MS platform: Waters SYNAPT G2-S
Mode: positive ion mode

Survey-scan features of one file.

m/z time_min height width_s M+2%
441.2959 6.86 1.8e3 52 -
479.3285 6.86 7.0e2 25 -
407.2017 6.93 1.8e3 47 -
170.0962 6.93 1.6e3 212 -
208.9439 6.93 8.1e2 22 -
184.8846 7.01 1.4e3 34 -
290.8571 7.01 8.1e2 26 -
329.2279 7.07 1.7e3 24 -
253.1403 7.07 1.6e3 21 -
788.5192 7.07 1.1e3 97 -
301.2148 7.15 1.1e3 24 -
161.0959 7.15 9.9e2 59 -
143.9585 7.15 6.3e2 17 -
792.5328 7.21 1.3e3 29 -
210.1351 7.21 8.4e2 25 -
227.1415 7.27 1.9e3 30 -
223.1474 7.27 1.6e3 25 -
241.1585 7.27 1.4e3 25 -
255.2097 7.27 1.3e3 30 -
309.2567 7.27 1.2e3 21 -
235.1307 7.27 9.5e2 43 -
467.2748 7.27 8.5e2 33 -
486.2616 7.36 1.8e3 38 -
510.2889 7.36 1.3e3 29 -
557.2465 7.36 1.1e3 26 -
762.5072 7.36 1.0e3 67 -
611.2176 7.36 9.7e2 26 -
361.1973 7.36 8.6e2 38 -
504.2696 7.42 1.7e3 83 -
193.1209 7.42 1.2e3 43 -
613.2412 7.42 1.1e3 22 -
235.1680 7.42 1.1e3 80 -
237.1471 7.42 1.0e3 45 -
622.2278 7.42 9.3e2 21 -
536.2320 7.50 1.9e3 30 -
211.1474 7.50 1.9e3 38 -
275.1622 7.50 1.9e3 24 -
197.1315 7.50 1.8e3 25 -
163.1476 7.50 1.8e3 33 -
395.3285 7.50 1.8e3 17 -
133.1012 7.50 1.8e3 50 -
260.5941 7.50 1.8e3 26 -
215.1782 7.50 1.7e3 45 -
219.1376 7.50 1.7e3 30 -
152.0620 7.50 1.7e3 43 -
203.1427 7.50 1.7e3 37 -
217.1582 7.50 1.7e3 64 -
225.1633 7.50 1.6e3 30 -
576.2065 7.50 1.6e3 21 -
229.1578 7.50 1.6e3 43 -
483.2730 7.50 1.5e3 47 -
536.1950 7.50 1.5e3 33 -
169.1014 7.50 1.5e3 38 -
231.1372 7.50 1.3e3 59 -
117.0699 7.50 1.3e3 37 -
518.2220 7.50 1.2e3 26 -
555.2063 7.50 1.2e3 21 -
259.6159 7.50 1.1e3 21 -
135.1165 7.50 1.1e3 97 -
167.0852 7.50 1.1e3 30 -
500.2098 7.50 1.1e3 21 -
179.0853 7.50 1.1e3 26 -
293.2250 7.50 9.0e2 37 -
640.2002 7.50 9.0e2 21 -
542.2510 7.50 8.1e2 21 -
660.1820 7.50 7.0e2 21 -
476.2803 7.56 1.3e3 21 -
357.2028 7.56 8.6e2 42 -
291.1554 7.64 1.3e3 88 -
345.2037 7.64 7.7e2 59 -
164.0403 7.64 6.8e2 55 -
575.5008 7.70 9.8e2 97 -
494.2903 7.70 8.8e2 29 -
277.1771 7.76 9.9e2 17 -
504.2748 7.85 1.9e3 42 -
387.2866 7.85 1.6e3 21 -
112.9667 7.85 8.4e2 62 -
101.9645 7.85 7.0e2 33 -
469.3279 7.91 1.5e3 29 -
741.5227 7.91 1.2e3 67 -
264.2687 7.91 9.1e2 42 -
399.1770 7.91 7.3e2 21 -
273.1649 7.91 5.9e2 38 -
293.2088 7.99 1.5e3 38 -
481.2917 7.99 1.3e3 34 -
347.1817 7.99 1.3e3 80 -
557.2786 7.99 9.2e2 34 -
143.9589 7.99 8.7e2 45 -
105.9537 7.99 6.0e2 33 -
243.8837 8.05 1.7e3 115 -
361.1626 8.05 1.7e3 21 -
568.2605 8.05 1.3e3 89 -
100.5100 8.05 1.2e3 123 -
217.8850 8.05 1.2e3 45 -
245.8789 8.05 9.2e2 45 -
580.2669 8.05 8.1e2 42 -
137.9647 8.05 8.0e2 42 -
349.2005 8.05 6.3e2 37 -
317.1205 8.05 6.3e2 29 -
604.2927 8.13 1.6e3 73 -
340.1126 8.13 1.3e3 42 -
812.5204 8.13 1.1e3 21 -
743.5357 8.13 1.1e3 83 -
333.2026 8.13 1.1e3 59 -
103.9558 8.13 9.7e2 88 -
531.2694 8.13 6.9e2 38 -
239.0887 8.13 5.8e2 29 -
315.1924 8.19 1.4e3 67 -
165.9906 8.25 1.8e3 110 -
659.2521 8.25 1.7e3 98 -
102.9543 8.25 1.5e3 122 -
544.2596 8.25 1.1e3 29 -
321.2384 8.25 1.1e3 16 -
199.1798 8.25 8.6e2 127 -
194.1169 8.25 6.7e2 29 -
339.1134 8.33 1.5e3 80 -
622.3014 8.33 1.5e3 46 -
307.1879 8.33 1.4e3 24 -
812.5103 8.33 1.3e3 38 -
341.3035 8.33 1.3e3 72 -
179.0635 8.33 9.8e2 118 -
619.2801 8.33 9.5e2 72 -
215.1251 8.33 9.4e2 76 -
167.9869 8.33 8.6e2 59 -
583.3207 8.39 1.8e3 73 -
401.1915 8.39 1.7e3 17 -
133.0762 8.39 1.5e3 21 -
383.3285 8.39 1.3e3 55 -
291.1927 8.39 9.7e2 38 -
107.0854 8.48 1.4e3 92 -
343.1910 8.69 9.6e2 68 -
578.3410 8.75 1.6e3 16 -
109.1014 8.83 1.7e3 44 -
361.1656 9.19 1.8e3 73 -
820.4572 9.40 1.8e3 48 -
603.5316 9.40 1.7e3 63 -
701.5547 9.40 1.7e3 25 -
808.4734 9.48 1.8e3 47 -
741.5211 9.48 1.8e3 30 -
497.2766 9.75 1.8e3 21 -
123.0555 9.75 1.4e3 38 -
185.1143 9.84 1.2e3 22 -
701.5228 9.90 1.7e3 22 -
382.3142 9.90 1.2e3 66 -
662.4361 10.12 1.5e3 20 -
756.5542 10.12 1.5e3 20 -
759.5132 10.18 8.7e2 24 -
748.4935 10.32 1.5e3 29 -
781.4983 10.32 1.2e3 36 -
758.4868 10.32 8.3e2 54 -
745.5426 10.32 7.5e2 29 -
789.5293 10.38 1.5e3 25 -
788.5002 10.38 9.9e2 44 -
789.0295 10.46 9.4e2 29 -
836.5299 10.52 1.5e3 46 -
187.1260 10.60 9.7e2 17 -
133.0631 10.60 7.4e2 25 -
100.9568 10.60 5.1e2 20 -
762.5922 10.60 4.9e2 25 -
686.5510 10.66 1.1e3 25 -
789.6208 10.66 1.1e3 29 -
800.5282 10.66 9.7e2 36 -
158.0960 10.66 9.6e2 70 -
774.5221 10.66 8.0e2 15 -
109.0763 10.66 7.4e2 29 -
130.0645 10.66 6.9e2 24 -
213.1455 10.66 6.7e2 25 -
243.1193 10.66 5.9e2 25 -
315.1770 10.66 5.1e2 20 -
833.5790 10.72 1.8e3 20 -
750.6663 10.72 8.6e2 20 -
163.0968 10.72 6.7e2 41 -
150.1023 10.72 5.6e2 24 -
280.0949 10.72 4.8e2 17 -
796.5793 10.80 1.7e3 25 -
701.5213 10.80 1.2e3 25 -
782.6613 10.80 1.2e3 44 -
257.1354 10.80 9.0e2 20 -
111.0917 10.80 7.4e2 20 -
818.5585 10.86 1.4e3 17 -
273.0941 10.86 1.1e3 20 -
710.6352 10.86 9.0e2 29 -
138.1026 10.86 8.7e2 57 -
148.0866 10.86 8.5e2 57 -
261.1300 10.86 7.6e2 25 -
405.1700 10.86 6.4e2 25 -
824.5282 11.08 1.6e3 37 -
820.5456 11.08 1.5e3 32 -
633.4801 11.08 1.4e3 16 -
834.5074 11.08 1.4e3 37 -
763.4738 11.19 9.9e2 37 -
782.5671 11.27 1.6e3 40 -
687.5482 11.27 9.4e2 41 -
610.1789 11.27 8.7e2 17 -
838.5433 11.33 1.6e3 21 -
836.5174 11.33 5.4e2 48 -
711.5673 11.41 7.8e2 32 -
176.1178 11.41 6.3e2 85 -
812.5110 11.41 5.5e2 28 -
123.0917 11.47 1.5e3 180 -
